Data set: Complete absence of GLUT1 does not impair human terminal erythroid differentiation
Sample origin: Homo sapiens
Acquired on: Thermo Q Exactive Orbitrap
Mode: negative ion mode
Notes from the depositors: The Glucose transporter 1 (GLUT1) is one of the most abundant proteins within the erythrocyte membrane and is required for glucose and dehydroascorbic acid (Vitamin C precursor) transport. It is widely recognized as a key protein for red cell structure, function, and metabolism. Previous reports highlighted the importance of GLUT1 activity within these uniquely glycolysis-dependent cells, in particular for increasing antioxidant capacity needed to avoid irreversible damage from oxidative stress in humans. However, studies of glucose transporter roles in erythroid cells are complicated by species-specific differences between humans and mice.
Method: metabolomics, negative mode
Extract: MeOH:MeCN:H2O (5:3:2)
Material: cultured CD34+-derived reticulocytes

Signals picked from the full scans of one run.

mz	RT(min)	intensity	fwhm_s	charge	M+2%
102.9320	1.62	3.2e3	8	-	-
171.9458	1.62	2.5e3	8	-	-
300.9529	1.62	2.4e3	7	-	-
118.9272	1.62	2.4e3	8	-	-
196.9048	1.62	2.2e3	16	-	-
211.0393	1.62	2.2e3	7	-	-
82.0282	1.62	1.9e3	9	-	-
132.9427	1.62	1.9e3	5	-	-
118.9298	1.62	1.8e3	12	-	-
316.9268	1.62	1.5e3	11	-	-
387.0973	1.62	1.4e3	3	-	-
164.9617	1.62	1.4e3	10	-	-
123.9792	1.62	1.4e3	6	-	-
118.9648	1.63	7.3e3	34	-	-
102.9872	1.63	6.1e3	11	-	-
131.9830	1.63	4.8e3	11	-	-
89.9241	1.63	4.0e3	14	-	-
92.0238	1.63	2.3e3	7	-	-
140.9847	1.63	2.2e3	15	-	-
220.9648	1.63	2.1e3	10	-	-
198.9701	1.63	1.9e3	5	-	-
113.0342	1.63	1.6e3	12	-	-
141.0180	1.63	1.6e3	26	-	-
209.9609	1.63	1.5e3	10	-	-
99.0436	1.63	1.5e3	5	-	-
193.0861	1.63	1.3e3	6	-	-
94.9249	1.63	1.3e3	3	-	-
108.9224	1.64	2.0e3	11	-	-
125.0229	1.64	1.5e3	3	-	-
91.9196	1.64	1.4e3	9	-	-
264.8874	1.64	1.2e3	5	-	-
188.0095	1.65	3.6e3	9	-	-
131.0336	1.65	2.5e3	6	-	-
228.9638	1.65	2.4e3	10	-	-
196.8683	1.65	2.2e3	13	-	-
228.0297	1.65	2.0e3	11	-	-
597.0985	1.65	1.9e3	16	-	-
162.9386	1.65	1.5e3	4	-	-
112.0025	1.65	1.4e3	3	-	-
197.0035	1.65	1.4e3	9	-	-
113.0594	1.65	1.4e3	5	-	-
86.9922	1.65	1.4e3	4	-	-
173.9936	1.66	7.6e3	22	-	-
162.9537	1.66	2.4e3	10	-	-
224.0316	1.66	2.3e3	10	-	-
111.0436	1.66	1.3e3	8	-	-
508.1218	1.67	2.0e3	15	-	-
187.0089	1.67	2.6e4	38	-	-
201.0247	1.67	7.1e3	19	-	-
261.0877	1.67	6.7e3	3	-	-
190.9275	1.67	6.4e3	15	-	-
158.9378	1.67	3.5e3	3	-	-
240.9105	1.67	3.5e3	7	-	-
100.9244	1.67	2.9e3	6	-	-
241.2168	1.67	2.5e3	18	-	-
254.9969	1.67	2.5e3	12	-	-
146.9957	1.67	2.2e3	9	-	-
191.9453	1.67	1.6e3	3	-	-
174.9687	1.68	3.5e3	2	-	-
803.1055	1.68	1.9e3	16	-	-
117.9176	1.68	1.8e3	8	-	-
329.0544	1.69	5.2e4	2	-	-
330.0706	1.69	4.7e4	2	-	-
187.0966	1.69	4.5e4	2	-	-
246.0902	1.69	4.0e4	2	-	-
327.0961	1.69	3.4e4	2	-	-
283.0487	1.69	2.7e4	2	-	-
335.0624	1.69	2.6e4	2	-	-
305.0486	1.69	2.4e4	2	-	-
385.0107	1.69	1.7e4	2	-	-
145.0857	1.69	1.7e4	5	-	-
381.0677	1.69	1.6e4	2	-	-
351.0361	1.69	1.5e4	2	-	-
319.0255	1.69	1.4e4	2	-	-
391.1512	1.69	1.3e4	2	-	-
217.1074	1.69	1.2e4	2	-	-
685.2007	1.69	1.1e4	2	-	-
116.0338	1.69	9.0e3	3	-	-
74.0231	1.69	8.8e3	3	-	-
165.0181	1.69	8.2e3	3	-	-
106.0395	1.69	7.9e3	5	-	-
215.0918	1.69	7.6e3	4	-	-
271.0699	1.69	7.3e3	2	-	-
259.1184	1.69	4.0e3	4	-	-
162.9300	1.69	3.0e3	6	-	-
94.0282	1.69	2.8e3	11	-	-
130.0859	1.69	2.4e3	8	-	-
667.1408	1.69	2.0e3	17	-	-
135.0438	1.70	4.9e4	2	-	-
157.0858	1.70	4.8e4	16	1	-
238.0716	1.70	4.3e4	2	-	-
215.1282	1.70	3.5e4	3	-	-
183.1016	1.70	2.4e4	4	-	-
144.9221	1.70	1.1e4	14	-	-
189.1123	1.70	9.7e3	3	-	-
273.1342	1.70	6.1e3	5	-	-
132.9800	1.70	4.9e3	8	-	-
197.0811	1.70	3.9e3	6	-	-
229.1076	1.70	3.8e3	5	-	-
92.9275	1.70	3.3e3	5	-	-
149.9356	1.70	2.5e3	12	-	-
154.0862	1.70	2.1e3	5	-	-
231.1233	1.71	4.4e4	2	-	-
130.9822	1.71	3.0e4	15	-	-
306.0764	1.71	2.9e4	3	1	-
255.1137	1.71	1.4e4	2	-	-
199.0967	1.71	1.2e4	6	-	-
146.9221	1.71	1.2e4	15	-	-
243.1234	1.71	8.9e3	4	-	-
225.1126	1.71	8.5e3	5	-	-
241.1071	1.71	6.8e3	5	-	-
114.9871	1.71	6.7e3	10	-	-
139.1114	1.71	4.9e3	4	-	-
299.1498	1.71	3.4e3	5	-	-
596.1009	1.71	2.7e3	9	-	-
208.0608	1.72	6.0e4	2	-	-
167.1066	1.72	5.8e4	2	-	-
167.0190	1.72	5.1e4	3	-	-
164.0706	1.72	4.8e4	3	-	-
333.0913	1.72	3.9e4	2	-	-
183.0037	1.72	3.6e4	2	-	-
214.1441	1.72	2.7e4	2	-	-
159.1015	1.72	2.3e4	4	-	-
213.1126	1.72	1.4e4	4	-	-
237.1126	1.72	1.1e4	3	-	-
296.0444	1.72	9.3e3	2	-	-
166.0498	1.72	9.2e3	3	-	-
238.9124	1.72	8.4e3	5	-	-
229.1344	1.72	7.7e3	3	-	-
329.1143	1.72	6.3e3	3	-	-
165.0546	1.72	5.9e3	4	-	-
168.0186	1.72	5.4e3	2	-	-
165.0909	1.72	4.4e3	2	-	-
176.9489	1.72	4.3e3	17	-	-
208.9392	1.72	4.3e3	15	-	-
150.9876	1.72	4.2e3	10	-	-
138.0547	1.72	4.1e3	3	-	-
329.1604	1.72	4.1e3	2	-	-
341.1601	1.72	3.5e3	4	-	-
129.0029	1.72	3.5e3	12	-	-
257.1029	1.72	2.9e3	3	-	-
271.1185	1.72	2.7e3	4	-	-
161.9344	1.72	2.4e3	6	-	-
83.0486	1.72	2.4e3	9	-	-
229.1440	1.72	3.7e4	3	-	-
211.0969	1.72	3.4e4	2	-	-
191.1068	1.72	3.0e4	2	-	-
301.1655	1.72	1.5e4	2	-	-
168.1019	1.72	1.2e4	2	-	-
297.1705	1.72	1.1e4	3	-	-
257.1392	1.72	9.3e3	5	-	-
127.1114	1.72	8.2e3	4	-	-
162.9332	1.72	7.1e3	24	-	-
222.9760	1.72	5.9e3	26	-	-
271.1551	1.72	5.1e3	8	-	-
285.1706	1.72	5.1e3	3	-	-
285.1340	1.72	4.2e3	5	-	-
113.9247	1.72	4.1e3	9	-	-
205.0869	1.72	3.8e3	4	-	-
223.0966	1.72	3.7e3	2	-	-
195.1018	1.72	3.4e3	5	-	-
181.0860	1.72	3.4e3	6	-	-
115.9192	1.73	6.0e4	28	-	-
197.0195	1.73	5.9e4	2	-	-
173.1172	1.73	5.6e4	4	1	-
188.9708	1.73	5.0e4	29	1	-
225.0071	1.73	3.8e4	2	-	-
227.1283	1.73	3.2e4	3	-	-
239.1285	1.73	1.8e4	3	-	-
90.9319	1.73	1.4e4	16	-	-
208.9603	1.73	1.2e4	15	-	-
192.9280	1.73	1.2e4	14	-	-
174.9908	1.73	1.1e4	24	-	-
149.0595	1.73	1.1e4	2	-	-
206.9438	1.73	1.0e4	23	-	-
96.9585	1.73	9.4e3	10	-	-
255.1234	1.73	8.8e3	5	-	-
148.9175	1.73	8.8e3	11	-	-
269.1393	1.73	8.5e3	6	-	-
148.9485	1.73	7.7e3	5	-	-
183.1381	1.73	7.2e3	4	-	-
156.9198	1.73	6.8e3	11	-	-
431.2284	1.73	6.3e3	2	-	-
178.9416	1.73	5.9e3	11	-	-
226.9654	1.73	5.7e3	15	-	-
251.1281	1.73	5.4e3	3	-	-
240.9812	1.73	5.4e3	15	-	-
283.1548	1.73	5.1e3	5	-	-
101.0592	1.73	5.1e3	10	-	-
194.9234	1.73	4.7e3	9	-	-
150.9459	1.73	3.9e3	12	-	-
162.9641	1.73	3.9e3	8	-	-
256.9590	1.73	3.7e3	13	-	-
273.1707	1.73	3.3e3	3	-	-
110.0232	1.73	2.8e3	9	-	-
141.0544	1.73	2.6e3	4	-	-
187.1330	1.74	3.5e4	4	-	-
228.1600	1.74	3.1e4	2	-	-
315.1813	1.74	2.1e4	3	-	-
253.1442	1.74	1.7e4	3	-	-
76.9684	1.74	1.1e4	3	-	-
247.1368	1.74	1.1e4	2	-	-
335.1010	1.74	8.7e3	3	-	-
193.0897	1.74	8.5e3	2	-	-
309.1707	1.74	8.0e3	4	-	-
253.1056	1.74	5.4e3	4	-	-
127.0750	1.74	4.7e3	13	-	-
190.0136	1.74	4.2e3	9	-	-
118.9228	1.74	3.1e3	10	-	-
226.9940	1.75	2.4e4	2	-	-
164.9261	1.75	5.4e3	8	-	-
257.1755	1.75	4.1e3	5	-	-
129.0174	1.75	2.6e3	3	-	-
248.0796	1.76	4.0e4	2	2	-
243.1598	1.76	3.0e4	2	-	-
497.1673	1.76	3.0e4	2	-	-
241.1442	1.76	2.6e4	5	1	-
197.1175	1.76	1.6e4	5	-	-
259.1547	1.76	6.0e3	7	-	-
155.1429	1.76	4.9e3	4	-	-
327.1811	1.77	2.4e4	2	-	-
162.9669	1.77	1.5e4	7	-	-
157.0678	1.77	1.1e4	5	-	-
295.1546	1.77	1.0e4	2	-	-
94.9790	1.78	4.8e4	14	-	-
201.1124	1.78	3.9e4	2	-	-
242.1756	1.78	3.7e4	2	-	-
301.1207	1.78	2.7e4	3	-	-
125.0957	1.78	8.9e3	3	-	-
261.1527	1.78	8.4e3	4	-	-
324.0550	1.78	7.1e3	6	-	-
108.0439	1.78	7.0e3	2	-	-
232.9650	1.78	6.1e3	6	-	-
223.1335	1.78	5.3e3	6	-	-
389.0136	1.78	5.3e3	4	-	-
321.0681	1.78	4.7e3	4	-	-
177.0943	1.78	4.7e3	4	-	-
159.0287	1.78	4.4e3	9	-	-
426.9980	1.78	3.7e3	4	-	-
164.9559	1.78	3.5e3	5	-	-
408.9897	1.78	3.2e3	5	-	-
367.0315	1.79	4.9e4	4	1	-
300.0433	1.79	4.5e4	4	1	8
301.0407	1.79	3.7e4	6	1	-
353.0316	1.79	3.7e4	3	1	42
201.1487	1.79	2.8e4	3	-	-
180.9720	1.79	2.3e4	8	-	-
157.0106	1.79	2.3e4	9	-	-
307.0524	1.79	2.1e4	7	-	-
175.0785	1.79	1.8e4	5	-	-
92.9997	1.79	1.5e4	9	-	-
163.0784	1.79	1.2e4	5	-	-
218.9492	1.79	1.1e4	9	-	-
209.1539	1.79	1.0e4	3	-	-
90.0262	1.79	9.8e3	14	-	-
275.1685	1.79	9.8e3	3	-	-
122.0233	1.79	9.5e3	15	-	-
163.0753	1.79	9.1e3	3	-	-
435.0195	1.79	9.0e3	5	-	-
262.9758	1.79	8.8e3	9	-	-
380.0506	1.79	8.4e3	4	-	-
174.0009	1.79	8.3e3	9	-	-
206.8971	1.79	8.1e3	10	-	-
95.0235	1.79	8.1e3	21	-	-
363.0605	1.79	7.9e3	4	-	-
109.0392	1.79	7.8e3	25	-	-
323.0389	1.79	6.9e3	6	-	-
161.0443	1.79	6.7e3	10	-	-
176.8831	1.79	5.9e3	8	-	-
82.0394	1.79	5.5e3	12	-	-
267.1223	1.79	5.4e3	6	-	-
113.0229	1.79	5.4e3	15	-	-
161.0628	1.79	5.4e3	5	-	-
397.0341	1.79	5.2e3	6	-	-
193.0861	1.79	4.9e3	4	-	-
208.9205	1.79	4.8e3	7	-	-
596.1213	1.79	4.8e3	9	-	-
168.0292	1.79	4.4e3	4	-	-
145.0313	1.79	4.4e3	6	-	-
450.9931	1.79	4.4e3	3	-	-
219.0871	1.79	4.2e3	4	-	-
216.0542	1.79	4.0e3	7	-	-
152.9380	1.79	4.0e3	5	-	-
150.0548	1.79	3.6e3	7	-	-
583.3598	1.79	5.7e4	2	1	-
199.1331	1.79	5.4e4	5	1	-
362.9695	1.79	3.3e4	1	-	-
249.1527	1.79	2.5e4	2	-	-
118.9254	1.79	2.5e4	5	-	-
377.0215	1.79	2.0e4	5	1	-
329.0468	1.79	9.7e3	6	-	-
154.9461	1.79	9.3e3	11	-	-
141.0907	1.79	6.7e3	10	-	-
127.0386	1.79	5.2e3	9	-	-
288.0835	1.79	4.9e3	4	-	-
118.0396	1.79	4.5e3	3	-	-
342.9982	1.79	4.3e3	5	-	-
683.1721	1.79	4.3e3	9	-	-
243.0777	1.79	3.2e3	4	-	-
96.9205	1.79	3.2e3	4	-	-
297.0361	1.80	2.2e4	6	-	-
381.0472	1.80	1.2e4	5	-	-
359.0106	1.80	9.8e3	4	-	-
146.9817	1.80	9.1e3	9	-	-
118.9293	1.80	8.0e3	9	-	-
164.0342	1.80	6.6e3	2	-	-
309.0498	1.80	6.0e3	4	-	-
730.1784	1.80	4.3e3	4	-	-
508.1214	1.80	4.2e3	4	-	-
409.1711	1.80	3.9e3	5	-	-
447.1338	1.81	4.2e4	1	-	-
143.0700	1.81	2.7e4	17	-	-
276.0537	1.81	2.4e4	5	-	-
261.0594	1.81	2.1e4	6	-	-
116.9710	1.81	2.0e4	9	-	-
375.0524	1.81	1.3e4	6	-	-
595.1211	1.81	1.3e4	17	-	-
376.2256	1.81	1.3e4	7	-	-
325.1655	1.81	1.2e4	4	-	-
302.0731	1.81	1.2e4	5	-	-
222.0654	1.81	1.1e4	5	-	-
745.1389	1.81	1.1e4	11	1	-
487.1481	1.81	9.6e3	4	-	-
639.1278	1.81	8.0e3	11	-	-
389.0676	1.81	7.5e3	4	-	-
215.1644	1.81	7.1e3	3	-	-
279.0481	1.81	6.9e3	6	-	-
100.0024	1.81	6.0e3	13	-	-
308.0533	1.81	5.3e3	5	-	-
269.1758	1.81	5.0e3	4	-	-
477.2233	1.81	4.9e3	2	-	-
108.9004	1.81	4.9e3	7	-	-
598.2892	1.81	4.8e3	4	-	-
172.0223	1.81	3.6e3	3	-	-
250.1445	1.81	3.3e3	3	-	-
146.0234	1.82	2.8e4	11	-	-
267.0724	1.82	2.7e4	6	-	-
321.0805	1.82	2.7e4	6	-	-
76.9686	1.82	2.4e4	6	-	-
608.3182	1.82	2.1e4	4	1	-
185.0598	1.82	1.8e4	16	-	-
113.9875	1.82	1.2e4	9	-	-
117.0542	1.82	1.0e4	13	-	-
152.9668	1.82	9.1e3	6	-	-
503.1081	1.82	8.6e3	5	-	-
232.9241	1.82	8.0e3	9	-	-
321.0260	1.82	7.8e3	4	-	-
375.0403	1.82	7.8e3	7	-	-
155.1065	1.82	7.0e3	18	-	-
409.2359	1.82	6.3e3	2	-	-
171.0263	1.82	6.2e3	8	-	-
624.2917	1.82	5.9e3	2	-	-
289.1841	1.82	5.5e3	3	-	-
595.0998	1.82	5.4e3	13	-	-
521.0825	1.82	5.4e3	10	-	-
99.0436	1.82	4.9e3	12	-	-
157.0495	1.82	3.3e3	12	-	-
339.0026	1.83	5.9e4	6	1	20
128.9581	1.83	5.2e4	9	-	-
412.9662	1.83	4.5e4	2	-	-
161.0991	1.83	4.0e4	10	-	-
92.9264	1.83	3.1e4	10	-	-
141.0156	1.83	3.1e4	9	-	-
135.0438	1.83	2.8e4	4	-	-
530.3014	1.83	2.4e4	5	1	29
172.9568	1.83	2.3e4	12	-	-
174.8860	1.83	1.8e4	12	-	-
279.1600	1.83	1.8e4	2	-	-
297.0649	1.83	1.7e4	7	-	-
194.9875	1.83	1.7e4	10	-	-
131.0699	1.83	1.6e4	14	-	-
557.3199	1.83	1.1e4	6	-	-
195.0442	1.83	1.1e4	17	-	-
556.3253	1.83	9.1e3	3	-	-
359.0654	1.83	8.9e3	8	-	-
143.9901	1.83	8.6e3	10	-	-
134.9565	1.83	7.6e3	4	-	-
357.0030	1.83	7.5e3	5	-	-
103.0385	1.83	6.9e3	15	-	-
118.9680	1.83	6.7e3	8	-	-
216.0125	1.83	6.5e3	17	-	-
278.0507	1.83	6.2e3	3	-	-
209.0036	1.83	6.1e3	7	-	-
138.9091	1.83	5.7e3	31	-	-
154.9950	1.83	5.6e3	7	-	-
130.9562	1.83	5.4e3	8	-	-
425.1310	1.83	5.3e3	3	-	-
171.0652	1.83	4.9e3	6	-	-
581.1397	1.83	4.8e3	8	-	-
276.9915	1.83	4.6e3	6	-	-
130.0859	1.83	4.0e3	7	-	-
237.0910	1.83	5.3e4	15	-	-
554.3460	1.83	3.6e4	4	1	-
247.1698	1.83	3.2e4	2	-	-
310.1635	1.83	2.6e4	3	-	-
115.0386	1.83	2.4e4	16	-	-
142.9739	1.83	2.4e4	6	-	-
301.0055	1.83	2.2e4	2	-	-
253.0929	1.83	2.2e4	9	-	-
287.0442	1.83	2.0e4	3	-	-
